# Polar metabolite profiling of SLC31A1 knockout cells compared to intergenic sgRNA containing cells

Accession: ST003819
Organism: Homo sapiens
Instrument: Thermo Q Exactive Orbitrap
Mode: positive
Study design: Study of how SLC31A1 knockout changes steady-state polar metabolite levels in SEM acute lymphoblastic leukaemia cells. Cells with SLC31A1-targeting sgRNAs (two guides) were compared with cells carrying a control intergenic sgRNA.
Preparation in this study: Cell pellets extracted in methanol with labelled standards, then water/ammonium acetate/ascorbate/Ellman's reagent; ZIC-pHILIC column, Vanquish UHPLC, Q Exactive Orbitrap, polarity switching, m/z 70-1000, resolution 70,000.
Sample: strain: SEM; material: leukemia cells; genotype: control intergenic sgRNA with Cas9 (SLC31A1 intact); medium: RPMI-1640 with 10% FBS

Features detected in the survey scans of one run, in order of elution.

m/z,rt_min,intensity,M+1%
227.086,6.81,7.9e5,-
198.087,6.81,7.1e5,-
205.104,6.81,6.3e5,-
145.072,6.81,4.5e5,-
413.141,6.81,2.4e5,-
257.053,6.81,1.2e5,-
311.118,6.83,2.4e5,-
289.136,6.83,1.8e5,-
262.128,6.85,8.5e5,-
436.142,6.85,7.6e5,-
227.102,6.85,3.6e5,-
133.072,6.85,2.9e5,-
189.123,6.85,2.8e5,-
806.939,6.85,2.4e5,-
371.192,6.85,2.1e5,-
267.109,6.85,1.8e5,-
570.937,6.85,1.6e5,-
430.000,6.85,1.3e5,-
280.139,6.87,1.0e6,11
204.087,6.87,9.7e5,-
184.060,6.87,7.4e5,-
245.077,6.87,5.3e5,-
229.118,6.87,5.2e5,-
158.154,6.87,5.1e5,-
225.087,6.87,5.1e5,-
199.071,6.87,4.2e5,-
211.069,6.87,4.0e5,-
279.097,6.87,3.9e5,-
784.957,6.87,3.9e5,33
228.086,6.87,3.2e5,-
142.086,6.87,2.5e5,-
259.092,6.87,2.4e5,-
164.092,6.87,2.1e5,-
208.064,6.87,1.8e5,-
410.968,6.87,1.7e5,-
207.076,6.87,1.7e5,-
367.149,6.87,1.5e5,-
242.113,6.87,1.5e5,-
181.061,6.87,1.4e5,-
230.113,6.87,1.3e5,-
492.960,6.87,1.3e5,-
410.028,6.87,1.3e5,-
195.076,6.87,1.3e5,-
286.092,6.87,1.2e5,-
565.982,6.87,1.1e5,-
161.092,6.89,1.1e6,-
226.071,6.89,6.9e5,-
244.081,6.89,5.8e5,-
231.097,6.89,5.5e5,-
129.066,6.89,5.3e5,-
112.087,6.89,5.2e5,-
258.097,6.89,4.9e5,-
186.076,6.89,4.2e5,-
213.087,6.89,4.0e5,-
101.071,6.89,3.9e5,-
131.081,6.89,3.8e5,-
174.040,6.89,3.5e5,-
167.081,6.89,3.1e5,-
754.983,6.89,2.8e5,-
126.066,6.89,2.4e5,-
653.102,6.89,2.4e5,-
230.066,6.89,2.2e5,-
147.076,6.89,2.2e5,-
488.005,6.89,2.1e5,-
113.071,6.89,2.1e5,-
733.001,6.89,2.1e5,-
248.076,6.89,2.0e5,-
274.092,6.89,2.0e5,-
250.092,6.89,2.0e5,-
248.062,6.89,1.9e5,-
198.076,6.89,1.7e5,-
344.097,6.89,1.7e5,-
110.071,6.89,1.6e5,-
271.092,6.89,1.6e5,-
233.113,6.89,1.6e5,-
253.129,6.89,1.5e5,-
244.118,6.89,1.4e5,-
383.150,6.89,1.3e5,-
188.092,6.89,1.3e5,-
273.108,6.89,1.3e5,-
294.140,6.89,1.3e5,-
186.040,6.89,1.3e5,-
366.078,6.89,1.3e5,-
237.087,6.89,1.2e5,-
229.154,6.89,1.2e5,-
218.102,6.89,1.1e5,-
223.071,6.89,1.1e5,-
317.086,6.89,1.1e5,-
302.087,6.89,1.1e5,-
346.113,6.89,1.0e5,-
172.060,6.91,1.1e6,-
348.994,6.91,9.4e5,17
187.071,6.91,8.2e5,-
559.997,6.91,7.8e5,29
109.040,6.91,7.3e5,-
166.061,6.91,6.7e5,-
258.108,6.91,5.7e5,-
135.055,6.91,4.7e5,-
404.960,6.91,4.2e5,-
273.071,6.91,4.1e5,-
126.055,6.91,3.5e5,-
153.066,6.91,3.4e5,-
257.076,6.91,3.3e5,-
215.066,6.91,3.2e5,-
331.065,6.91,2.9e5,-
192.050,6.91,2.9e5,-
169.061,6.91,2.8e5,-
149.071,6.91,2.7e5,-
365.997,6.91,2.5e5,-
185.056,6.91,2.4e5,-
280.090,6.91,2.4e5,-
256.081,6.91,2.3e5,-
154.086,6.91,2.3e5,-
285.058,6.91,2.2e5,-
266.087,6.91,2.2e5,-
273.060,6.91,2.2e5,-
243.097,6.91,2.1e5,-
240.086,6.91,2.0e5,-
113.023,6.91,2.0e5,-
170.081,6.91,1.9e5,-
776.965,6.91,1.9e5,-
196.060,6.91,1.9e5,-
245.113,6.91,1.9e5,-
315.070,6.91,1.8e5,-
233.065,6.91,1.7e5,-
214.032,6.91,1.7e5,-
256.092,6.91,1.7e5,-
227.055,6.91,1.6e5,-
153.055,6.91,1.6e5,-
160.060,6.91,1.5e5,-
214.082,6.91,1.4e5,-
255.048,6.91,1.4e5,-
146.045,6.91,1.4e5,-
327.069,6.91,1.4e5,-
289.102,6.91,1.3e5,-
182.045,6.91,1.3e5,-
169.049,6.91,1.3e5,-
254.066,6.91,1.3e5,-
278.087,6.91,1.2e5,-
275.076,6.91,1.2e5,-
284.076,6.91,1.2e5,-
287.075,6.91,1.1e5,-
232.118,6.91,1.1e5,-
219.043,6.91,1.1e5,-
466.964,6.91,1.1e5,-
224.055,6.91,1.0e5,-
157.050,6.91,1.0e5,-
209.056,6.91,1.0e5,-
167.034,6.91,1.0e5,-
205.118,6.93,1.1e6,-
199.060,6.93,1.0e6,-
202.071,6.93,9.7e5,9
220.081,6.93,8.1e5,-
148.060,6.93,6.6e5,-
217.070,6.93,6.2e5,-
113.034,6.93,6.0e5,-
200.055,6.93,5.4e5,-
140.034,6.93,4.9e5,-
144.065,6.93,4.2e5,-
205.082,6.93,4.0e5,-
114.091,6.93,3.9e5,-
252.108,6.93,3.9e5,-
260.076,6.93,3.6e5,-
255.097,6.93,3.2e5,-
172.024,6.93,3.0e5,-
119.016,6.93,2.8e5,-
227.065,6.93,2.6e5,-
181.049,6.93,2.4e5,-
242.066,6.93,2.4e5,-
106.050,6.93,2.4e5,-
263.076,6.93,2.4e5,-
126.091,6.93,2.3e5,-
176.038,6.93,2.3e5,-
600.074,6.93,2.2e5,-
175.108,6.93,2.2e5,-
273.037,6.93,1.7e5,-
114.055,6.93,1.6e5,-
212.056,6.93,1.6e5,-
290.087,6.93,1.4e5,-
151.039,6.93,1.2e5,-
88.039,6.93,1.2e5,-
316.102,6.93,1.1e5,-
262.092,6.93,1.0e5,-
216.086,6.95,9.6e5,-
148.097,6.95,8.1e5,-
228.098,6.95,3.7e5,-
131.034,6.95,2.5e5,-
98.024,6.95,2.4e5,-
305.086,6.95,2.1e5,-
140.047,6.95,1.8e5,-
116.034,6.95,1.8e5,-
166.072,6.95,1.7e5,-
283.037,6.95,1.5e5,-
158.058,6.95,1.5e5,-
180.077,6.95,1.5e5,-
268.081,6.95,1.4e5,-
194.044,6.95,1.3e5,-
308.097,6.95,1.3e5,-
147.080,6.95,1.2e5,-
156.029,6.95,1.1e5,-
361.168,6.95,1.0e5,-
168.065,6.96,2.4e5,-
188.055,6.96,2.2e5,-
158.045,6.98,1.0e6,-
156.077,6.98,2.7e5,-
186.124,6.98,2.3e5,-
166.097,6.98,2.1e5,-
129.102,6.98,2.0e5,-
169.097,6.98,1.7e5,-
130.086,7.00,6.7e5,-
284.033,7.00,6.3e5,-
132.065,7.00,2.9e5,-
261.121,7.00,2.4e5,-
124.039,7.00,1.5e5,-
217.090,7.00,1.1e5,-
191.103,7.02,1.1e6,8
190.071,7.02,7.2e5,-
261.144,7.02,5.2e5,-
202.119,7.02,3.5e5,-
125.023,7.02,2.4e5,-
105.074,7.02,2.3e5,-
250.988,7.02,1.7e5,-
180.102,7.02,1.1e5,-
194.048,7.04,3.5e5,-
128.071,7.04,3.0e5,-
218.066,7.04,2.6e5,-
197.056,7.04,2.0e5,-
361.076,7.04,1.4e5,-
220.133,7.04,1.3e5,-
226.180,7.04,1.2e5,-
269.077,7.04,1.2e5,-
150.076,7.04,1.1e5,-
183.076,7.06,2.2e5,-
379.086,7.06,1.1e5,-
612.997,7.06,1.0e5,-
304.102,7.08,1.8e5,-
118.082,7.08,1.7e5,-
272.076,7.08,1.6e5,-
134.081,7.08,1.6e5,-
173.136,7.08,1.3e5,-
213.094,7.10,2.8e5,-
212.081,7.10,1.5e5,-
178.035,7.10,1.3e5,-
332.133,7.10,1.2e5,-
171.090,7.12,1.7e5,-
371.054,7.12,1.2e5,-
183.040,7.12,1.1e5,-
203.066,7.12,1.0e5,-
182.048,7.14,4.4e5,-
362.231,7.14,4.0e5,-
212.105,7.14,3.8e5,-
356.217,7.14,3.3e5,-
76.088,7.14,3.2e5,-
212.013,7.14,1.6e5,-
195.061,7.14,1.5e5,-
96.081,7.14,1.4e5,-
238.071,7.14,1.1e5,-
123.097,7.16,1.1e6,-
245.065,7.16,4.8e5,18
165.127,7.16,3.0e5,-
159.113,7.16,2.1e5,-
201.039,7.16,1.6e5,-
362.144,7.16,1.6e5,-
287.013,7.16,1.4e5,-
144.987,7.16,1.3e5,-
186.160,7.16,1.2e5,-
100.094,7.16,1.1e5,-
210.112,7.16,1.1e5,-
681.481,7.16,1.1e5,-
212.084,7.18,3.8e5,-
368.158,7.18,1.9e5,-
276.071,7.18,1.6e5,-
118.083,7.18,1.6e5,-
364.123,7.18,1.5e5,-
234.185,7.18,1.3e5,-
160.024,7.18,1.2e5,-
126.104,7.18,1.1e5,-
206.066,7.20,5.2e5,-
187.108,7.20,4.4e5,-
199.071,7.20,3.3e5,-
212.109,7.20,1.9e5,-
118.082,7.20,1.8e5,-
288.203,7.20,1.5e5,-
207.062,7.20,1.3e5,-
133.072,7.20,1.2e5,-
217.082,7.22,1.0e6,8
187.071,7.22,7.2e5,9
121.069,7.22,5.7e5,-
214.143,7.22,3.1e5,-
277.136,7.22,2.7e5,-
136.039,7.22,1.7e5,-
246.097,7.22,1.7e5,-
277.102,7.22,1.6e5,-
151.050,7.22,1.3e5,-
228.048,7.22,1.1e5,-
221.113,7.24,4.2e5,-
299.118,7.24,3.7e5,-
103.039,7.24,2.6e5,-
207.098,7.24,1.6e5,-
358.196,7.24,1.5e5,-
128.034,7.24,1.4e5,-
233.113,7.24,1.3e5,-
260.113,7.25,6.8e5,-
244.094,7.25,1.9e5,-
215.102,7.27,1.1e6,-
156.102,7.27,7.0e5,-
137.035,7.27,3.4e5,-
208.154,7.27,1.4e5,-
109.040,7.29,1.5e5,-
116.103,7.31,6.9e5,-
170.045,7.31,5.3e5,-
112.087,7.31,4.2e5,-
354.201,7.31,3.5e5,-
101.071,7.31,3.5e5,-
136.062,7.31,1.7e5,-
100.039,7.31,1.5e5,-
440.943,7.33,3.7e5,-
168.029,7.33,2.0e5,-
190.090,7.33,1.4e5,-
122.089,7.35,7.1e5,-
122.081,7.35,4.8e5,-
155.010,7.35,3.7e5,-
122.120,7.35,3.7e5,-
498.280,7.35,2.1e5,-
158.100,7.35,2.1e5,-
251.046,7.35,1.3e5,-
193.159,7.35,1.1e5,-
187.126,7.37,3.5e5,-
74.072,7.37,2.5e5,-
219.019,7.37,1.9e5,-
169.134,7.37,1.2e5,-
205.086,7.37,1.1e5,-
121.087,7.39,6.3e5,-
176.092,7.39,6.2e5,-
327.158,7.39,5.9e5,-
163.111,7.39,4.0e5,-
231.134,7.39,3.4e5,-
160.034,7.39,1.8e5,-
333.172,7.39,1.1e5,-
378.997,7.39,1.1e5,-
262.143,7.39,1.0e5,-
139.018,7.39,1.0e5,-
207.124,7.41,2.0e5,-
778.513,7.41,1.9e5,-
506.347,7.41,1.3e5,-
100.076,7.41,1.2e5,-
241.154,7.43,1.1e6,15
124.089,7.43,4.3e5,-
199.180,7.43,2.7e5,-
257.149,7.43,2.6e5,-
122.090,7.43,2.0e5,-
310.175,7.43,1.6e5,-
224.128,7.43,1.4e5,-
98.984,7.43,1.0e5,-
158.092,7.45,3.3e5,-
116.056,7.45,2.4e5,-
329.047,7.45,1.8e5,-
289.055,7.45,1.4e5,-
71.073,7.45,1.0e5,-
116.039,7.47,6.2e5,-
130.159,7.47,4.4e5,-
117.077,7.47,2.8e5,-
179.081,7.47,2.4e5,-
185.064,7.49,3.3e5,-
324.092,7.49,2.0e5,-
786.161,7.49,1.8e5,-
122.049,7.49,1.8e5,-
243.965,7.49,1.5e5,-
101.107,7.49,1.4e5,-
456.916,7.49,1.2e5,-
166.050,7.50,1.8e5,-
196.072,7.52,3.7e5,-
381.136,7.52,1.7e5,-
185.056,7.52,1.6e5,-
189.123,7.54,6.6e5,-
172.108,7.54,1.6e5,-
168.077,7.54,1.5e5,-
195.038,7.54,1.5e5,-
89.079,7.54,1.4e5,-
145.985,7.54,1.0e5,-
155.045,7.56,9.2e5,8
95.024,7.56,4.5e5,-
202.082,7.56,2.3e5,-
236.072,7.56,1.4e5,-
112.076,7.56,1.1e5,-
125.071,7.58,5.9e5,-
237.109,7.58,2.6e5,-
228.098,7.58,1.9e5,-
165.113,7.58,1.7e5,-
230.066,7.60,4.7e5,-
230.077,7.60,2.8e5,-
151.050,7.60,2.6e5,-
126.073,7.60,1.7e5,-
172.152,7.60,1.5e5,-
209.003,7.60,1.3e5,-
186.087,7.60,1.3e5,-
181.061,7.60,1.0e5,-
142.096,7.62,8.9e5,-
129.064,7.62,5.7e5,-
256.092,7.62,4.0e5,-
